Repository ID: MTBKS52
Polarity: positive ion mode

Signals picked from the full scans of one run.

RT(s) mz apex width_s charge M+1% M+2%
927 526.530 1.1e2 5 - - -
927 572.534 6.0e1 6 - - -
927 635.629 5.4e1 3 - - -
927 671.635 2.8e1 9 - - -
927 668.592 2.3e1 4 - - -
927 490.460 2.3e1 5 - - -
927 589.559 7.5e1 9 - - -
927 700.666 5.1e1 3 - - -
927 136.029 2.0e1 4 - - -
928 560.515 9.2e1 5 1 45 -
928 512.517 9.0e1 4 - - -
928 713.680 2.2e1 7 - - -
928 697.671 1.6e1 6 - - -
929 616.596 9.3e1 4 - - -
929 676.678 6.4e1 4 - - -
929 511.515 5.2e1 8 - - -
929 492.464 4.9e1 4 - - -
929 523.512 4.8e1 3 - - -
929 518.472 4.9e1 14 - - -
929 547.504 4.6e1 7 - - -
930 496.488 7.5e1 3 - - -
930 593.585 7.4e1 7 - - -
930 678.691 6.0e1 8 - - -
930 558.515 5.8e1 4 - - -
930 243.896 4.9e1 4 - - -
930 680.698 4.7e1 6 - - -
930 688.750 1.9e1 5 - - -
930 508.491 1.1e2 13 - - -
930 334.319 7.7e1 5 - - -
930 144.985 7.3e1 4 - - -
930 628.592 6.0e1 4 - - -
930 651.654 5.6e1 8 - - -
930 497.499 4.1e1 5 - - -
931 574.540 1.0e2 4 - - -
931 593.594 6.9e1 9 - - -
931 663.642 4.7e1 4 - - -
931 115.969 4.5e1 6 - - -
931 702.700 4.3e1 3 - - -
931 509.480 4.3e1 4 - - -
931 643.612 4.3e1 5 - - -
931 165.995 3.6e1 9 - - -
931 471.486 1.3e1 3 - - -
931 602.571 1.0e2 20 - - -
931 632.614 9.4e1 4 1 62 -
931 112.518 8.4e1 5 - - -
931 595.596 6.5e1 5 - - -
931 734.717 3.0e1 5 - - -
932 634.632 1.2e2 17 - - -
932 567.569 9.1e1 7 - - -
932 621.629 7.3e1 3 - - -
932 771.721 1.3e1 5 - - -
932 622.625 1.2e2 3 - - -
932 508.496 9.4e1 6 - - -
933 618.611 1.0e2 7 - - -
933 526.532 9.7e1 4 - - -
933 223.995 6.9e1 5 - - -
933 532.499 6.1e1 6 - - -
933 656.615 5.2e1 5 - - -
933 505.260 5.0e1 3 - - -
933 624.636 1.0e2 4 - - -
933 539.547 8.5e1 15 - - -
933 684.651 5.2e1 5 - - -
933 687.678 2.6e1 4 - - -
934 609.616 6.5e1 5 - - -
934 528.554 5.5e1 8 - - -
934 480.459 5.3e1 9 - - -
934 665.683 5.0e1 5 - - -
934 659.624 4.0e1 6 - - -
934 620.618 1.1e2 9 - - -
934 646.633 1.1e2 17 - - -
934 113.017 7.7e1 21 - - -
934 644.609 7.6e1 6 - - -
934 637.644 5.4e1 5 - - -
934 110.019 2.8e1 5 - - -
935 588.561 1.1e2 7 - - -
935 637.657 5.8e1 5 - - -
935 670.633 4.6e1 6 - - -
935 716.713 4.3e1 5 - - -
935 472.490 2.3e1 4 - - -
935 492.452 5.0e1 5 - - -
935 712.664 2.7e1 5 - - -
935 103.958 2.5e1 8 - - -
936 582.601 1.0e2 25 - - -
936 520.493 9.4e1 10 - - -
936 674.667 6.9e1 7 - - -
936 642.630 4.4e1 3 - - -
936 673.624 3.3e1 4 - - -
936 662.660 8.8e1 11 - - -
936 652.660 8.2e1 7 - - -
936 635.634 6.1e1 6 - - -
937 146.986 3.8e1 5 - - -
937 101.013 2.2e1 3 - - -
937 147.936 1.9e1 4 - - -
937 334.324 1.6e1 5 - - -
937 526.539 9.9e1 2 - - -
937 498.502 7.3e1 8 - - -
937 678.684 7.0e1 6 - - -
938 622.635 1.1e2 5 - - -
938 579.571 8.5e1 4 - - -
938 638.654 8.4e1 5 - - -
938 660.653 8.2e1 7 - - -
938 600.558 7.6e1 15 - - -
938 486.514 3.4e1 5 - - -
938 186.149 1.8e1 6 - - -
938 605.588 7.5e1 9 - - -
938 482.476 6.7e1 6 - - -
938 561.526 5.4e1 4 - - -
938 712.650 2.7e1 5 - - -
939 607.611 8.1e1 8 - - -
939 718.715 4.4e1 4 - - -
939 694.702 4.0e1 4 - - -
939 511.505 5.2e1 6 - - -
940 609.622 6.0e1 8 - - -
940 112.518 6.0e1 3 - - -
940 675.673 4.2e1 6 - - -
940 100.008 4.6e1 3 - - -
940 528.550 4.2e1 4 - - -
940 716.698 3.7e1 3 - - -
940 101.010 2.2e1 8 - - -
941 662.673 9.4e1 7 - - -
941 553.557 9.0e1 18 - - -
941 384.349 9.0e1 4 - - -
941 684.646 4.7e1 5 - - -
941 223.997 5.7e1 3 - - -
942 565.560 1.0e2 9 - - -
942 512.524 8.6e1 4 - - -
942 586.543 8.1e1 32 - - -
942 595.599 7.2e1 8 - - -
942 182.966 6.4e1 7 - - -
942 670.645 5.3e1 4 - - -
942 743.714 1.8e1 5 - - -
942 569.579 7.4e1 10 - - -
942 690.701 6.4e1 6 - - -
942 539.534 6.4e1 4 - - -
942 625.635 5.3e1 3 - - -
942 718.722 4.2e1 6 - - -
942 399.301 1.7e1 6 - - -
943 574.529 1.1e2 5 - - -
943 602.566 1.1e2 6 - - -
943 534.513 1.0e2 6 - - -
943 144.987 7.7e1 16 - - -
943 672.643 7.2e1 7 - - -
943 572.523 6.4e1 6 - - -
943 647.627 5.5e1 4 - - -
943 509.490 5.1e1 5 - - -
943 365.270 4.7e1 6 - - -
943 629.603 3.8e1 6 - - -
943 701.672 3.0e1 5 - - -
943 683.692 2.7e1 4 - - -
943 610.630 1.1e2 9 - - -
943 560.522 1.0e2 7 - - -
943 532.493 7.2e1 8 - - -
943 523.510 5.9e1 8 - - -
943 598.507 4.1e1 4 - - -
943 456.460 2.3e1 5 - - -
944 184.990 1.1e2 10 - - -
944 520.491 8.6e1 16 - - -
944 527.245 5.1e1 4 - - -
944 732.741 3.9e1 4 - - -
944 110.022 2.0e1 3 - - -
944 588.559 1.1e2 4 - - -
944 512.518 9.9e1 4 - - -
944 506.479 5.7e1 11 - - -
944 138.978 2.4e1 10 - - -
945 648.652 1.1e2 10 - - -
945 609.614 6.3e1 4 - - -
945 664.661 9.5e1 4 - - -
945 678.702 6.8e1 6 - - -
945 686.673 5.6e1 4 - - -
945 485.335 3.8e1 3 - - -
945 100.014 3.1e1 7 - - -
946 535.513 5.2e1 9 - - -
946 533.490 4.1e1 4 - - -
946 496.499 8.7e1 5 - - -
946 674.674 7.0e1 5 - - -
946 484.479 5.9e1 4 - - -
946 704.717 5.6e1 5 - - -
947 508.492 9.5e1 5 - - -
947 591.577 9.2e1 10 - - -
947 603.566 7.6e1 4 - - -
947 633.631 6.9e1 3 - - -
947 140.998 6.5e1 19 - - -
947 243.900 3.3e1 5 - - -
947 731.740 2.4e1 5 - - -
947 709.629 2.2e1 3 - - -
947 471.340 1.9e1 4 - - -
947 579.578 1.0e2 11 - - -
947 624.644 9.5e1 5 - - -
947 577.561 8.8e1 12 - - -
947 688.678 7.3e1 4 - - -
947 146.991 3.1e1 4 - - -
947 165.997 2.9e1 4 - - -
947 499.488 2.9e1 3 - - -
947 443.335 2.2e1 4 - - -
948 664.671 9.5e1 2 - - -
948 600.562 7.9e1 6 - - -
948 546.503 7.2e1 5 - - -
948 681.702 3.1e1 3 - - -
948 573.379 1.5e1 3 - - -
948 648.637 1.1e2 5 - - -
948 649.629 5.9e1 5 - - -
948 355.285 2.0e1 5 - - -
948 711.691 2.0e1 4 - - -
949 686.654 6.0e1 10 - - -
949 615.576 5.7e1 7 - - -
949 492.463 4.1e1 7 - - -
949 742.729 3.5e1 7 - - -
949 245.888 1.7e1 7 - - -
949 567.575 1.1e2 5 - - -
949 510.508 1.1e2 6 1 52 -
949 660.643 1.0e2 13 - - -
949 494.480 6.2e1 5 - - -
949 716.707 4.2e1 8 - - -
949 768.729 2.1e1 7 - - -
949 627.132 1.6e1 6 - - -
950 605.588 8.6e1 8 - - -
950 629.581 6.0e1 7 - - -
950 504.454 3.4e1 6 - - -
950 100.011 2.7e1 7 - - -
950 115.965 2.1e1 6 - - -
950 735.752 2.0e1 4 - - -
950 607.595 1.1e2 11 - - -
950 638.655 1.0e2 7 - - -
950 672.647 8.0e1 3 - - -
950 494.470 6.2e1 8 - - -
950 693.700 4.1e1 10 - - -
950 427.343 2.5e1 4 - - -
951 512.515 1.0e2 8 - - -
951 593.591 9.5e1 8 - - -
951 547.505 4.8e1 15 - - -
951 113.014 4.1e1 4 - - -
951 507.468 3.2e1 3 - - -
951 602.567 1.2e2 6 - - -
951 581.591 9.3e1 4 - - -
951 686.681 7.3e1 4 - - -
951 518.469 5.1e1 5 - - -
952 633.621 6.7e1 5 - - -
952 617.569 5.7e1 5 - - -
952 113.018 4.2e1 11 - - -
952 522.506 1.0e2 3 - - -
952 508.492 9.2e1 4 - - -
952 676.681 8.9e1 22 - - -
952 498.505 7.7e1 8 - - -
952 537.527 6.9e1 4 - - -
952 673.643 5.3e1 7 - - -
952 718.718 4.4e1 5 - - -
952 447.253 3.8e1 4 - - -
953 647.607 6.6e1 5 - - -
953 145.960 2.8e1 6 - - -
953 365.100 2.0e1 7 - - -
953 597.491 1.7e1 4 - - -
953 674.667 8.2e1 5 - - -
953 569.574 5.9e1 5 - - -
953 523.496 5.2e1 6 - - -
954 522.510 1.2e2 6 - - -
954 510.505 1.1e2 10 - - -
954 658.637 9.1e1 8 - - -
954 621.616 8.9e1 5 - - -
954 609.628 8.0e1 4 - - -
954 141.990 5.7e1 7 - - -
954 643.596 4.9e1 12 - - -
954 182.967 4.5e1 7 - - -
954 650.675 1.2e2 5 - - -
954 630.601 1.1e2 28 1 58 -
954 534.505 9.6e1 4 - - -
954 572.517 8.0e1 15 - - -
954 525.522 6.6e1 6 - - -
954 527.548 4.5e1 5 - - -
954 473.233 2.8e1 6 - - -
954 515.537 1.9e1 5 - - -
955 595.605 9.8e1 5 - - -
955 551.538 8.0e1 5 - - -
955 546.506 7.3e1 3 - - -
955 675.652 5.7e1 5 - - -
955 440.418 2.2e1 6 - - -
955 397.300 4.5e1 4 - - -
956 610.617 1.2e2 5 - - -
956 577.557 8.8e1 6 - - -
956 528.544 5.2e1 6 - - -
956 484.495 4.8e1 6 - - -
956 450.401 2.2e1 4 - - -
956 441.321 7.0e1 4 - - -
956 706.708 5.6e1 3 - - -
956 573.503 4.7e1 4 - - -
957 226.962 7.3e1 9 - - -
957 143.971 6.9e1 2 - - -
957 645.613 6.7e1 4 - - -
957 561.523 5.6e1 9 - - -
957 587.541 3.9e1 5 - - -
957 497.495 3.4e1 3 - - -
957 490.453 2.2e1 5 - - -
957 115.965 1.8e1 4 - - -
957 508.496 9.3e1 3 - - -
957 637.647 7.0e1 7 - - -
957 527.241 6.2e1 4 - - -
957 506.463 5.2e1 5 - - -
957 129.987 1.9e1 3 - - -
958 520.495 7.0e1 4 - - -
958 482.474 6.2e1 11 - - -
958 714.709 4.5e1 6 - - -
958 652.675 9.8e1 5 - - -
958 607.607 9.4e1 7 - - -
958 586.543 7.3e1 6 - - -
958 535.503 5.7e1 8 - - -
958 158.966 3.6e1 10 - - -
958 683.627 3.5e1 4 - - -
958 529.582 2.2e1 4 - - -
959 624.642 1.1e2 10 - - -
959 512.516 9.7e1 8 - - -
959 541.553 5.3e1 4 - - -
959 689.679 4.9e1 8 - - -
959 145.951 2.1e1 4 - - -
959 656.615 7.2e1 13 - - -
959 623.629 7.1e1 4 - - -
959 680.713 5.8e1 6 - - -
959 687.660 4.6e1 6 - - -
960 638.657 1.1e2 6 - - -
960 642.604 9.2e1 19 - - -
960 553.557 8.4e1 8 - - -
960 716.692 4.7e1 7 - - -
960 523.502 5.9e1 6 - - -
961 616.595 1.1e2 7 - - -
961 651.650 6.4e1 5 - - -
961 338.349 5.9e1 6 - - -
961 519.472 2.9e1 4 - - -
961 570.461 2.6e1 5 - - -
961 454.453 2.3e1 4 - - -
961 676.680 9.7e1 7 - - -
961 332.294 8.9e1 5 - - -
961 144.989 8.5e1 20 - - -
961 647.640 7.5e1 17 - - -
961 275.279 6.5e1 2 - - -
961 697.690 4.0e1 4 - - -
961 504.452 3.0e1 4 - - -
962 563.542 7.4e1 10 - - -
962 522.504 1.1e2 29 - - -
962 605.587 9.0e1 12 - - -
962 516.462 2.8e1 2 - - -
962 727.696 2.4e1 5 - - -
962 456.473 2.2e1 8 - - -
963 630.601 1.2e2 12 - - -
963 579.567 9.2e1 4 - - -
963 184.991 7.2e1 11 - - -
963 704.698 5.9e1 5 - - -
963 714.712 4.7e1 4 - - -
963 724.684 3.0e1 4 - - -
963 149.937 1.7e1 7 - - -
964 621.604 8.2e1 4 - - -
964 539.531 6.9e1 7 - - -
964 690.700 6.1e1 4 - - -
964 598.588 7.3e1 7 - - -
964 645.615 6.9e1 5 - - -
964 570.598 6.1e1 4 - - -
964 521.488 4.5e1 6 - - -
964 707.733 3.2e1 3 - - -
965 644.606 9.6e1 4 - - -
965 674.663 9.4e1 14 - - -
965 671.640 4.3e1 6 - - -
965 142.994 2.2e1 7 - - -
965 588.556 1.1e2 13 - - -
965 591.577 8.8e1 4 - - -
965 508.497 8.4e1 6 - - -
965 577.559 8.0e1 5 - - -
965 682.662 5.0e1 5 - - -
965 687.672 4.9e1 6 - - -
965 399.310 2.6e1 4 - - -
966 664.673 1.0e2 12 - - -
966 607.602 9.9e1 9 - - -
966 546.506 8.1e1 10 - - -
966 714.692 5.6e1 6 - - -
966 643.593 5.2e1 4 - - -
966 223.993 2.4e1 3 - - -
966 105.956 1.3e1 3 - - -
966 100.010 1.3e1 4 - - -
966 496.491 7.5e1 11 - - -
966 698.661 6.0e1 6 - - -
966 141.979 4.5e1 4 - - -
966 102.086 2.2e1 8 - - -
967 638.658 1.0e2 5 - - -
967 567.571 9.1e1 6 - - -
967 534.505 8.8e1 6 1 52 -
967 690.686 7.6e1 7 - - -
967 704.710 7.2e1 6 - - -
967 573.521 5.1e1 5 - - -
967 493.458 2.9e1 5 - - -
967 447.233 1.7e1 4 - - -
967 663.673 7.5e1 4 - - -
967 654.618 6.4e1 3 - - -
967 716.706 5.4e1 5 - - -
967 655.600 4.4e1 4 - - -
967 513.526 3.9e1 3 - - -
967 182.965 3.3e1 6 - - -
967 397.294 2.5e1 6 - - -
967 456.464 2.4e1 8 - - -
967 384.343 2.1e1 6 - - -
967 113.012 2.0e1 4 - - -
968 579.576 1.0e2 8 - - -
968 226.958 8.4e1 5 - - -
968 628.575 7.1e1 5 - - -
968 629.593 5.7e1 6 - - -
